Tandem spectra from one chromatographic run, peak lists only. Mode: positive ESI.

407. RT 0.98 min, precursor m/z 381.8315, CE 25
Dominant: 119.0858. Major: 131.1294 157.0599 248.8920 297.9871.

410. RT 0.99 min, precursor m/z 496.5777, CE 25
Dominant: 437.1930 438.1966. Major: 89.0604 133.0859 232.1643 287.8845 318.3841 398.1991 460.4693.

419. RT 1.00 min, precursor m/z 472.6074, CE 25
Dominant: 119.0860. Major: 97.4811. Minor: 97.4988 97.5910 135.0807 170.5917 212.3881 219.3549.

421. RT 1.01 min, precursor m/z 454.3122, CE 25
Dominant: 119.0861.

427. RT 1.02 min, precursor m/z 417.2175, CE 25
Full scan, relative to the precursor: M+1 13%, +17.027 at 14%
Dominant: 119.0860 120.0893. Major: 121.0926. Trace: 91.0552.

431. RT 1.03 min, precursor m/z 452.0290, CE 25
Dominant: 119.0859. Major: 221.0084 261.1286 325.7912.

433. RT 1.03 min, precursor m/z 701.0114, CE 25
Dominant: 97.4837 556.4965 672.7142. Major: 118.1642 353.1870.

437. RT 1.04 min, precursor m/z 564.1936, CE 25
Dominant: 119.0861 437.1935. Major: 83.9353 400.6855 526.6401.

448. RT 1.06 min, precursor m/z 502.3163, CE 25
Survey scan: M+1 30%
Dominant: 88.1128. Trace: 119.0859.

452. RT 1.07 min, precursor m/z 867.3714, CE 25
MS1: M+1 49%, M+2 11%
Dominant: 453.1679.

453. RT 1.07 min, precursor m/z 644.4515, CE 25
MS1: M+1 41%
Dominant: 230.2481.

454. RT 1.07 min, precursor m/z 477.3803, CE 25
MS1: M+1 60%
Dominant: 102.1283. Trace: 119.0860 120.0894.

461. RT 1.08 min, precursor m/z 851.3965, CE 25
Dominant: 437.1939.

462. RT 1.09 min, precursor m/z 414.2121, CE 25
Dominant: 119.0859.

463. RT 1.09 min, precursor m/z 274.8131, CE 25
Dominant: 88.0764 106.0868 256.2636. Major: 102.0918.

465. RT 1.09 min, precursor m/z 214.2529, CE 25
Dominant: 214.2531. Trace: 214.0062 214.2196.

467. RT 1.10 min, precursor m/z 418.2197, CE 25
Dominant: 119.0859 120.0892. Major: 121.0926. Trace: 91.0549 122.0958 256.2631.

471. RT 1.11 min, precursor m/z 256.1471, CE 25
Dominant: 88.0764 102.0919.

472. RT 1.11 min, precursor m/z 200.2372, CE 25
Dominant: 200.2375. Trace: 85.1019.

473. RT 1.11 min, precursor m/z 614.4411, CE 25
Dominant: 200.2375. Trace: 480.3320.

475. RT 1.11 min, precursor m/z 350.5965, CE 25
Dominant: 333.2782. Major: 81.0703 171.1205 274.9597 324.8687.

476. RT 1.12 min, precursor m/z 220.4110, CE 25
Dominant: 90.9772 120.8566 150.8425.

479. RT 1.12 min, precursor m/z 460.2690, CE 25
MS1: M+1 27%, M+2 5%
Dominant: 119.0859. Major: 135.0806. Minor: 281.1374 415.2118. Trace: 111.0446 129.0549 147.0653.

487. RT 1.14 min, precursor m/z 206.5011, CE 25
Dominant: 112.9926 129.9060 162.1371 166.0971 188.1651 204.9258.

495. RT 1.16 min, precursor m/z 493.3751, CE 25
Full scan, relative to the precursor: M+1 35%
Dominant: 102.1283. Trace: 408.6880.

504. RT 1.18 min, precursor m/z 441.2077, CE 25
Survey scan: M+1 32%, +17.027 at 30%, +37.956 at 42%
Dominant: 119.0859. Trace: 120.0894 133.0648 441.2134.

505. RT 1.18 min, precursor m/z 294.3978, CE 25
Dominant: 133.0651. Major: 266.8938.

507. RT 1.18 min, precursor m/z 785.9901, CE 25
Dominant: 97.4798 97.4856. Major: 81.3770 164.7739 165.7039 286.7195.

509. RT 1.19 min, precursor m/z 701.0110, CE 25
Dominant: 101.3483 123.8744 125.6567 391.7802 580.5010.

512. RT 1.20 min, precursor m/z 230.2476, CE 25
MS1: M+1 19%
Dominant: 230.2480. Trace: 212.2373.

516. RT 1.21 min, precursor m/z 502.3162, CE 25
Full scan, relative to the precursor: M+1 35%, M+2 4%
Dominant: 88.1127. Minor: 119.0858. Trace: 135.0806 161.1327.

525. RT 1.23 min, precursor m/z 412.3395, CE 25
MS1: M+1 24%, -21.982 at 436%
Dominant: 412.3401. Trace: 103.0797 103.0876.

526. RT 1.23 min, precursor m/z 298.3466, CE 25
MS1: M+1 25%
Dominant: 298.3471. Trace: 298.2756.

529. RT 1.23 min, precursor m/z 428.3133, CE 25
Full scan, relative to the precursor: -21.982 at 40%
Dominant: 428.3135. Major: 97.4821. Minor: 129.5431 134.5989 160.3415 281.2867.

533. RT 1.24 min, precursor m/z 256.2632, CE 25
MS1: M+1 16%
Dominant: 256.2637. Trace: 88.0764.

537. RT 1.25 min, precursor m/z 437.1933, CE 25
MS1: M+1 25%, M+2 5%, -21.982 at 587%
Dominant: 437.1940. Trace: 303.1196.

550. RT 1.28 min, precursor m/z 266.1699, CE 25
Dominant: 205.7954.

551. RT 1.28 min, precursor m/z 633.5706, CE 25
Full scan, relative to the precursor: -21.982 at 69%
Dominant: 633.5721. Trace: 111.0406 204.9406 317.7561 368.2528 535.5063 631.0302.

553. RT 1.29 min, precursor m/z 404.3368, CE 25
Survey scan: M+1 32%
Dominant: 186.1854. Major: 244.1905 246.2060 262.2013. Minor: 106.0863 135.1249 203.8985 216.1951 228.1961.

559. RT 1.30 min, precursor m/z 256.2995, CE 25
Dominant: 256.3001. Trace: 88.0760 102.0925 212.2378.

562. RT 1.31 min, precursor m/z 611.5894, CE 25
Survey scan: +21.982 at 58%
Dominant: 310.2916 611.5873. Minor: 284.2955 309.2938. Trace: 143.0761 440.8175.

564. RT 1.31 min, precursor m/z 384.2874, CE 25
Dominant: 76.9559 200.8162 246.7960.

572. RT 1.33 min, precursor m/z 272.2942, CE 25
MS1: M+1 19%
Dominant: 272.2946. Major: 254.2480. Trace: 76.0762 90.9775 214.0067.

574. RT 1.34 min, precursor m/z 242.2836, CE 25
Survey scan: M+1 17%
Dominant: 242.2844. Trace: 242.1198 242.2447.

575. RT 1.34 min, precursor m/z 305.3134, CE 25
Dominant: 305.3146. Trace: 162.0872.

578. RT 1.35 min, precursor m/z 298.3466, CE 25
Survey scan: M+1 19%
Dominant: 298.3469. Trace: 97.1018 98.8974 100.9076 153.9042 240.2687 280.2335.

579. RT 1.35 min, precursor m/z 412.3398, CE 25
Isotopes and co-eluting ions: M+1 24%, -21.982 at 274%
Dominant: 412.3400. Trace: 83.8820 108.9984 393.9649.

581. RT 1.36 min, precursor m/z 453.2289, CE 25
Dominant: 102.1283. Minor: 97.4796 97.4847 224.2540.

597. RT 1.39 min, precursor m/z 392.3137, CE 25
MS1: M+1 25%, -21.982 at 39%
Dominant: 392.3139. Minor: 250.1777. Trace: 283.2316.

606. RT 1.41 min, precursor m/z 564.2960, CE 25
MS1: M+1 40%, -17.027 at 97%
Dominant: 119.0859. Minor: 133.0648 234.8076 462.1761.

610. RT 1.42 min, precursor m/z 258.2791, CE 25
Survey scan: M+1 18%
Dominant: 258.2794. Trace: 240.2688.

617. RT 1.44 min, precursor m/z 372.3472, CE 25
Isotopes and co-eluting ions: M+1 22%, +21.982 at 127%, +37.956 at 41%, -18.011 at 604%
Dominant: 97.4808 372.3514. Major: 85.0292 111.5072 340.9323.

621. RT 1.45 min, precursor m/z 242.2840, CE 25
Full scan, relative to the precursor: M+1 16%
Dominant: 242.2844. Trace: 88.0764.

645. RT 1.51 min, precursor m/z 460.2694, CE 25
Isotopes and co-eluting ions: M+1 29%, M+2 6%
Dominant: 119.0860. Major: 135.0805. Minor: 415.2113. Trace: 76.9149 133.1554 281.1380.

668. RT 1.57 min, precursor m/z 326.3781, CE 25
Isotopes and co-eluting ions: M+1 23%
Dominant: 326.3783.

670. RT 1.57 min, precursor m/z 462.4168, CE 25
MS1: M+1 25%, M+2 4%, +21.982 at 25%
Dominant: 462.4158. Major: 356.3531. Minor: 400.3778. Trace: 88.0768 120.0891 187.0780 231.0875 311.3474 312.3253.

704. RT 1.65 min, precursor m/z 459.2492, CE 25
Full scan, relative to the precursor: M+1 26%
Dominant: 119.0859. Major: 89.0602 249.7971 340.0853 347.6935.

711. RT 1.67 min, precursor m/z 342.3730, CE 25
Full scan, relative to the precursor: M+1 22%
Dominant: 342.3734. Trace: 164.9305 224.1618.

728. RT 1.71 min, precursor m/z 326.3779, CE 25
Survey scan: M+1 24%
Dominant: 326.3785. Minor: 97.4825. Trace: 77.1252 78.1144 79.4276 80.7278 98.2087 109.5838 114.8082 304.1143.

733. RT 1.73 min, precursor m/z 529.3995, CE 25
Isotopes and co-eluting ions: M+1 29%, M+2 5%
Dominant: 184.0735. Trace: 86.0972 529.3998.

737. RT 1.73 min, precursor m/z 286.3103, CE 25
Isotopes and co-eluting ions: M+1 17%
Dominant: 286.3106. Trace: 268.3000.

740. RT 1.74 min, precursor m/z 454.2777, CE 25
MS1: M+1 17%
Dominant: 81.0192 102.1280 103.1313. Major: 89.0601 169.1897 181.0158 313.2754 363.3751.

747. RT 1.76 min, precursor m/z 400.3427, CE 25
Dominant: 338.3418. Major: 85.0279. Minor: 88.0752 341.2686 382.3682. Trace: 100.0924.

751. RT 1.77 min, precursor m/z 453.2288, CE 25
Dominant: 102.1283. Minor: 382.3309.

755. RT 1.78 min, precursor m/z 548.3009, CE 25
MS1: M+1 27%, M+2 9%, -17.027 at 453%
Dominant: 119.0859. Minor: 133.0653 184.0742 263.1277 329.9398 430.0332.

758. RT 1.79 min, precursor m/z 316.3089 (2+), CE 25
Dominant: 492.4755. Major: 140.1436 316.3098 493.4779. Minor: 266.8925. Trace: 97.4823 141.1469 259.7512 450.4302 518.4882.

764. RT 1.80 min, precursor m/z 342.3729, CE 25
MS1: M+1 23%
Dominant: 342.3733. Trace: 85.5897 174.1851.

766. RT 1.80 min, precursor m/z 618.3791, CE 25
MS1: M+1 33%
Dominant: 88.1128. Trace: 119.0862.

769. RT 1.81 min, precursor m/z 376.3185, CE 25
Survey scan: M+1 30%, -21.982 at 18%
Dominant: 376.3190. Trace: 131.9438.

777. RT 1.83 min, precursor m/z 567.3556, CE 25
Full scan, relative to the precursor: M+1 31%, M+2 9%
Dominant: 104.1075. Major: 508.2822. Minor: 86.0971 567.3556.

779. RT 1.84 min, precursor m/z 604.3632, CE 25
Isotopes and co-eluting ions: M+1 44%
Dominant: 119.0860. Major: 133.0655. Minor: 77.0142 432.8891.

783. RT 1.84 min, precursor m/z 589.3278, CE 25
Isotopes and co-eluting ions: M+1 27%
Dominant: 97.4787 97.4851. Major: 77.5889 87.9866 90.4157 104.6256 140.1435 579.8685.

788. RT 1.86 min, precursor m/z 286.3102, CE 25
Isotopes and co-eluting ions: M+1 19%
Dominant: 286.3106. Trace: 268.2993.

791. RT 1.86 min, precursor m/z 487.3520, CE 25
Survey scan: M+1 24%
Dominant: 346.3334. Minor: 315.3399. Trace: 155.0101 216.0634 272.2975.

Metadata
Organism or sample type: Homo sapiens
Acquired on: Thermo Q Exactive Orbitrap
Sample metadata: a blank or control run
Material: renal cancer cells
Genotype: control shRNA (shNC)
Extract: methanol-chloroform lipid extraction
Medium: DMEM with 10% fetal bovine serum
Method: positive ion mode
Strain: RCC4
Study: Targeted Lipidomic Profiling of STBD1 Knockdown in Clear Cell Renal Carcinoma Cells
